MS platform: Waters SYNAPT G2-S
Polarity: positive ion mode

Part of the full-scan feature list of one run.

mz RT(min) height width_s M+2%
475.325 7.58 1.6e3 199 -
1102.186 7.59 2.1e3 10 -
1112.438 7.59 2.0e3 43 -
934.165 7.59 1.9e3 15 -
1102.310 7.59 1.4e3 6 -
1112.378 7.61 2.7e3 29 -
1167.143 7.61 1.6e3 7 -
995.230 7.61 1.4e3 14 -
1111.444 7.61 1.3e3 8 -
1100.450 7.63 2.9e3 9 -
983.750 7.63 2.3e3 13 -
1096.837 7.63 2.2e3 12 -
1098.093 7.63 2.1e3 4 -
1166.764 7.63 1.6e3 8 -
983.436 7.63 1.5e3 27 -
1167.081 7.63 1.5e3 8 -
1040.304 7.65 2.6e3 19 -
984.479 7.65 2.3e3 5 -
1099.524 7.65 2.3e3 14 -
936.316 7.65 1.9e3 20 -
1035.910 7.65 1.8e3 16 -
983.952 7.67 2.4e3 23 -
1098.963 7.67 2.1e3 18 -
1037.287 7.67 1.9e3 14 -
1167.012 7.67 1.6e3 12 -
1098.309 7.67 1.5e3 12 -
1049.521 7.67 1.5e3 8 -
934.823 7.67 1.5e3 19 -
891.298 7.67 1.5e3 14 -
1100.192 7.69 2.9e3 24 -
985.647 7.69 2.5e3 16 -
983.842 7.69 1.7e3 9 -
1098.435 7.69 1.6e3 22 -
1097.131 7.69 1.4e3 9 -
1102.253 7.69 1.3e3 9 -
1050.577 7.71 2.8e3 26 -
1040.468 7.71 2.8e3 9 -
935.608 7.71 2.7e3 15 -
935.767 7.71 2.4e3 14 -
1039.714 7.71 1.9e3 11 -
935.964 7.71 1.8e3 19 -
1037.182 7.71 1.5e3 18 -
935.020 7.72 2.1e3 10 -
983.754 7.72 1.8e3 11 -
936.210 7.72 1.7e3 7 -
1111.431 7.72 1.5e3 18 -
1102.195 7.72 1.4e3 11 -
1037.233 7.72 1.3e3 7 -
1167.699 7.72 1.2e3 9 -
1098.189 7.72 1.2e3 11 -
1039.799 7.74 2.6e3 17 -
983.542 7.74 1.4e3 9 -
1099.612 7.76 2.9e3 6 -
1099.134 7.76 2.1e3 22 -
1111.556 7.76 2.0e3 12 -
1098.243 7.76 2.0e3 12 -
1101.896 7.76 1.8e3 8 -
983.117 7.76 1.6e3 15 -
190.933 7.76 1.4e3 51 -
1182.019 7.76 1.2e3 20 -
1038.710 7.77 1.6e3 11 -
1181.784 7.77 1.4e3 16 -
1097.649 7.77 1.3e3 6 -
1049.468 7.77 1.2e3 16 -
933.213 7.77 1.1e3 19 -
936.268 7.79 1.6e3 20 -
1050.425 7.79 1.4e3 13 -
891.066 7.79 1.4e3 17 -
148.977 7.79 9.7e2 54 -
891.157 7.82 1.8e3 19 -
1097.432 7.82 1.8e3 12 -
1039.136 7.82 1.7e3 12 -
1168.026 7.82 1.7e3 11 -
935.616 7.82 1.7e3 30 -
936.567 7.82 1.5e3 20 -
1101.127 7.82 1.4e3 21 -
1181.825 7.82 1.4e3 17 -
1100.889 7.82 1.4e3 8 -
1170.580 7.82 1.3e3 15 -
1169.631 7.84 2.1e3 7 -
163.075 7.84 1.6e3 5 -
227.125 7.85 2.9e3 4 -
935.669 7.85 2.7e3 9 -
1100.146 7.85 2.3e3 13 -
208.944 7.85 1.8e3 65 -
1169.162 7.85 1.8e3 12 -
995.339 7.85 1.6e3 23 -
1099.246 7.85 1.5e3 23 -
1040.013 7.85 1.4e3 16 -
891.020 7.85 1.4e3 11 -
1049.517 7.85 1.2e3 8 -
1170.018 7.85 1.2e3 24 -
1037.569 7.85 1.2e3 5 -
140.068 7.87 1.8e3 69 -
1101.839 7.87 1.6e3 18 -
984.392 7.87 1.4e3 9 -
1036.739 7.87 1.2e3 12 -
1100.107 7.87 1.2e3 8 -
1101.609 7.89 2.2e3 12 -
1039.256 7.89 2.1e3 24 -
936.464 7.89 1.6e3 9 -
1098.781 7.89 1.5e3 21 -
1040.629 7.89 1.4e3 22 -
1180.592 7.89 1.4e3 14 -
1036.914 7.89 1.1e3 9 -
1099.958 7.90 1.9e3 18 -
1039.009 7.90 1.5e3 10 -
1112.423 7.90 1.4e3 7 -
1100.342 7.90 1.3e3 10 -
1037.628 7.90 1.2e3 8 -
984.775 7.90 1.2e3 10 -
1166.330 7.90 1.0e3 9 -
1099.489 7.92 1.9e3 26 -
1040.410 7.92 1.8e3 23 -
1039.785 7.92 1.3e3 24 -
1111.556 7.92 1.1e3 9 -
102.013 7.92 9.9e2 43 -
1169.083 7.94 2.0e3 17 -
1182.028 7.94 1.3e3 21 -
1038.373 7.94 1.1e3 16 -
995.234 7.94 1.0e3 8 -
995.499 7.94 1.0e3 9 -
158.003 7.94 8.8e2 8 -
1169.145 7.97 1.8e3 26 -
1112.614 7.97 1.5e3 17 -
1101.199 7.97 1.4e3 21 -
1099.581 7.97 1.4e3 12 -
934.574 7.97 1.2e3 12 -
1038.064 7.97 1.1e3 7 -
983.063 7.97 9.6e2 9 -
1101.436 7.98 1.7e3 19 -
1100.292 7.98 1.5e3 15 -
1101.493 7.98 1.4e3 23 -
1101.548 7.98 1.4e3 9 -
1168.769 7.98 1.3e3 22 -
1099.928 7.98 1.1e3 11 -
1167.333 7.98 9.1e2 16 -
1100.375 8.00 1.9e3 23 -
1112.140 8.00 1.9e3 47 -
1099.411 8.00 1.6e3 12 -
1101.063 8.00 1.6e3 10 -
1039.610 8.00 1.4e3 12 -
1097.901 8.00 1.1e3 13 -
1098.846 8.00 1.1e3 18 -
1112.322 8.02 2.6e3 12 -
1099.546 8.02 2.6e3 15 -
1112.504 8.02 2.6e3 15 -
1099.317 8.02 2.1e3 17 -
1039.519 8.02 2.0e3 5 -
934.811 8.02 2.0e3 17 -
1050.684 8.02 1.6e3 24 -
1099.681 8.02 1.5e3 5 -
985.020 8.02 1.3e3 20 -
1050.806 8.02 1.2e3 14 -
1097.660 8.02 1.2e3 8 -
983.974 8.02 1.2e3 8 -
1100.907 8.03 2.7e3 15 -
1098.960 8.03 1.3e3 9 -
1180.577 8.03 1.3e3 22 -
985.112 8.03 1.2e3 18 -
934.062 8.03 1.1e3 9 -
1180.521 8.03 1.0e3 26 -
1050.858 8.03 1.0e3 20 -
985.124 8.03 9.4e2 7 -
1100.785 8.05 1.7e3 31 -
1037.128 8.05 1.6e3 9 -
935.724 8.05 1.3e3 11 -
985.597 8.05 1.2e3 11 -
1040.074 8.05 1.1e3 9 -
1097.706 8.05 9.2e2 7 -
1099.661 8.07 1.9e3 24 -
1112.206 8.07 1.4e3 30 -
1040.131 8.07 1.2e3 10 -
1111.141 8.07 1.1e3 17 -
1166.766 8.07 9.7e2 9 -
120.024 8.07 8.7e2 10 -
1099.441 8.09 1.5e3 7 -
1039.297 8.09 1.4e3 23 -
935.421 8.09 1.3e3 7 -
1111.431 8.09 1.3e3 8 -
1099.389 8.09 1.2e3 10 -
984.340 8.09 1.1e3 7 -
1099.604 8.11 1.6e3 15 -
1170.332 8.11 1.2e3 10 -
1169.399 8.13 1.6e3 7 -
1099.792 8.13 1.4e3 21 -
1039.076 8.13 1.2e3 18 -
1038.297 8.15 1.4e3 14 -
1169.186 8.15 1.0e3 13 -
1096.658 8.15 7.7e2 10 -
1039.964 8.16 1.3e3 12 -
1169.580 8.16 1.1e3 21 -
158.003 8.16 8.9e2 46 -
1168.024 8.16 8.7e2 18 -
1039.687 8.18 1.5e3 20 -
1111.380 8.18 1.3e3 29 -
1181.658 8.18 1.3e3 8 -
984.327 8.18 1.2e3 13 -
983.597 8.18 7.5e2 6 -
1168.065 8.22 1.7e3 7 -
1099.911 8.22 1.3e3 14 -
984.542 8.22 1.2e3 18 -
933.466 8.22 1.0e3 11 -
1167.896 8.22 9.2e2 18 -
1039.517 8.23 1.5e3 21 -
1181.726 8.23 1.5e3 17 -
1099.964 8.23 1.3e3 21 -
1099.850 8.23 1.2e3 17 -
1167.821 8.23 1.1e3 10 -
1168.703 8.23 1.1e3 22 -
984.600 8.23 9.5e2 9 -
1101.075 8.23 8.4e2 12 -
1038.854 8.26 1.9e3 17 -
1100.127 8.26 1.5e3 14 -
1169.276 8.26 1.3e3 13 -
935.315 8.26 1.3e3 17 -
145.035 8.26 1.2e3 77 -
1181.903 8.26 1.1e3 35 -
1181.709 8.26 1.1e3 10 -
120.024 8.26 7.9e2 24 -
1100.025 8.28 1.6e3 8 -
985.702 8.28 9.7e2 9 -
935.566 8.29 1.9e3 19 -
935.515 8.29 1.3e3 13 -
995.294 8.29 1.1e3 18 -
982.493 8.29 1.0e3 9 -
1099.725 8.29 9.8e2 18 -
1169.524 8.29 9.2e2 17 -
984.070 8.31 1.1e3 10 -
1181.796 8.31 1.1e3 19 -
1169.083 8.31 1.1e3 13 -
1169.314 8.31 1.0e3 11 -
1181.779 8.33 1.3e3 11 -
1181.830 8.33 1.1e3 9 -
1040.512 8.33 8.4e2 4 -
1040.349 8.33 8.4e2 4 -
268.263 8.34 1.4e3 5 -
372.311 8.34 1.3e3 6 -
1050.694 8.34 1.2e3 11 -
1099.489 8.34 1.1e3 7 -
984.013 8.34 1.1e3 9 -
995.447 8.34 8.1e2 8 -
1039.019 8.34 7.4e2 11 -
983.698 8.34 7.3e2 6 -
1039.252 8.36 1.5e3 11 -
935.761 8.36 1.1e3 11 -
1100.198 8.36 1.0e3 13 -
935.653 8.36 9.6e2 14 -
122.019 8.36 9.5e2 68 -
1097.731 8.36 8.7e2 9 -
1100.585 8.36 8.7e2 4 -
1050.741 8.36 8.3e2 7 -
984.914 8.38 1.4e3 18 -
1036.852 8.38 7.0e2 8 -
318.299 8.41 1.5e3 5 -
1101.604 8.41 8.0e2 11 -
172.170 8.42 1.8e3 7 -
1099.258 8.42 1.2e3 10 -
265.132 8.42 9.5e2 24 -
1112.616 8.42 7.3e2 13 -
1168.143 8.42 7.2e2 7 -
223.130 8.42 6.5e2 12 -
350.253 8.44 1.1e3 14 -
1100.070 8.44 9.3e2 14 -
1099.957 8.44 8.7e2 14 -
179.107 8.44 7.1e2 13 -
1099.779 8.46 1.4e3 11 -
1112.437 8.46 1.2e3 16 -
423.234 8.46 1.1e3 6 -
1099.326 8.46 8.8e2 13 -
1112.076 8.46 8.8e2 20 -
1101.307 8.46 7.4e2 8 -
156.042 8.47 2.0e3 118 -
350.986 8.49 1.6e3 4 -
339.250 8.49 1.3e3 3 -
348.989 8.49 1.3e3 4 -
239.125 8.49 1.3e3 4 -
459.177 8.49 9.6e2 31 -
984.962 8.49 9.0e2 11 -
1039.574 8.49 8.8e2 19 -
316.321 8.51 1.1e3 7 -
1099.497 8.51 1.0e3 13 -
1038.684 8.51 7.4e2 15 -
984.278 8.51 7.3e2 16 -
1100.250 8.51 6.4e2 10 -
241.884 8.53 2.6e3 121 -
1181.715 8.53 1.1e3 12 -
935.667 8.53 1.0e3 12 -
1098.007 8.53 9.7e2 9 -
1111.260 8.53 9.0e2 10 -
161.132 8.53 5.7e2 5 -
1101.365 8.55 9.0e2 9 -
1100.026 8.55 7.5e2 5 -
1181.657 8.55 7.2e2 7 -
125.986 8.55 7.1e2 9 -
1168.207 8.55 6.0e2 6 -
214.125 8.57 2.1e3 6 -
1039.788 8.59 7.5e2 7 -
1099.480 8.60 1.1e3 11 -
1100.612 8.60 8.4e2 16 -
184.885 8.62 1.1e3 93 -
1101.614 8.62 1.0e3 12 -
623.385 8.64 1.4e3 5 -
645.398 8.64 1.1e3 4 -
658.340 8.64 6.8e2 5 -
603.850 8.66 2.7e3 7 -
625.863 8.66 2.4e3 7 -
548.275 8.66 1.9e3 8 -
584.315 8.66 1.9e3 8 -
579.359 8.66 1.9e3 8 -
606.328 8.66 1.7e3 7 -
601.373 8.66 1.6e3 7 -
647.876 8.66 1.5e3 6 -
567.812 8.66 1.4e3 7 -
592.303 8.66 1.4e3 7 -
628.342 8.66 1.4e3 5 -
589.824 8.66 1.3e3 7 -
614.315 8.66 1.3e3 7 -
650.354 8.66 1.3e3 6 -
669.889 8.66 1.2e3 6 -
526.820 8.66 1.1e3 6 -
636.327 8.66 9.4e2 5 -
1073.565 8.66 7.6e2 6 -
1038.399 8.66 7.0e2 12 -
1100.712 8.66 5.9e2 5 -
513.320 8.67 2.9e3 7 -
491.307 8.67 2.9e3 7 -
526.263 8.67 2.8e3 6 -
535.333 8.67 2.7e3 8 -
557.346 8.67 2.3e3 8 -
969.536 8.67 2.0e3 6 -
479.759 8.67 2.0e3 6 -
523.785 8.67 1.9e3 7 -
570.288 8.67 1.9e3 6 -
964.581 8.67 1.7e3 8 -
501.772 8.67 1.7e3 6 -
545.797 8.67 1.6e3 7 -
985.513 8.67 1.6e3 7 -
482.795 8.67 1.5e3 5 -
460.781 8.67 1.5e3 7 -
249.182 8.67 1.5e3 6 -
1013.562 8.67 1.4e3 6 -
493.256 8.67 1.4e3 5 -
471.243 8.67 1.4e3 7 -
504.808 8.67 1.3e3 7 -
1008.605 8.67 1.3e3 7 -
463.261 8.67 1.1e3 9 -
1057.591 8.67 1.1e3 7 -
515.269 8.67 9.4e2 6 -
529.297 8.67 8.0e2 5 -
920.554 8.70 2.9e3 6 -
405.733 8.70 2.7e3 7 -
469.294 8.70 2.5e3 6 -
447.281 8.70 2.1e3 6 -
941.485 8.70 2.1e3 7 -
416.198 8.70 2.0e3 8 -
427.216 8.70 1.9e3 6 -
457.746 8.70 1.9e3 5 -
405.203 8.70 1.8e3 7 -
815.477 8.70 1.7e3 6 -
449.230 8.70 1.7e3 8 -
153.127 8.70 1.6e3 6 -
438.768 8.70 1.2e3 6 -
711.415 8.70 1.1e3 6 -
441.242 8.70 1.1e3 6 -
667.389 8.70 1.1e3 7 -
419.234 8.70 8.2e2 7 -
108.518 8.70 6.2e2 32 -
683.398 8.72 2.9e3 5 -
633.302 8.72 2.7e3 6 -
639.371 8.72 2.4e3 5 -
589.276 8.72 2.1e3 8 -
595.345 8.72 2.0e3 5 -
551.316 8.72 1.9e3 7 -
400.341 8.72 1.9e3 8 -
441.225 8.72 1.2e3 8 -
545.249 8.72 1.2e3 6 -
507.290 8.72 1.1e3 8 -
1099.783 8.72 6.4e2 9 -
524.320 8.73 2.3e3 6 -
254.083 8.73 2.2e3 4 -
485.251 8.73 2.0e3 6 -
241.177 8.73 1.7e3 4 -
112.956 8.73 5.5e2 17 -
388.340 8.77 1.4e3 4 -
439.147 8.77 8.2e2 43 -
984.856 8.77 6.7e2 9 -
213.889 8.78 1.2e3 99 -
242.885 8.78 5.6e2 17 -
1099.603 8.78 5.4e2 8 -
191.179 8.80 2.5e3 7 -
309.183 8.80 2.1e3 7 -
253.216 8.80 1.8e3 6 -
135.117 8.80 1.4e3 7 -
440.153 8.80 7.4e2 40 -
268.099 8.80 6.9e2 5 -
149.132 8.80 5.9e2 6 -
462.174 8.82 1.9e3 45 -
186.185 8.82 1.7e3 12 -
1100.482 8.82 9.2e2 24 -
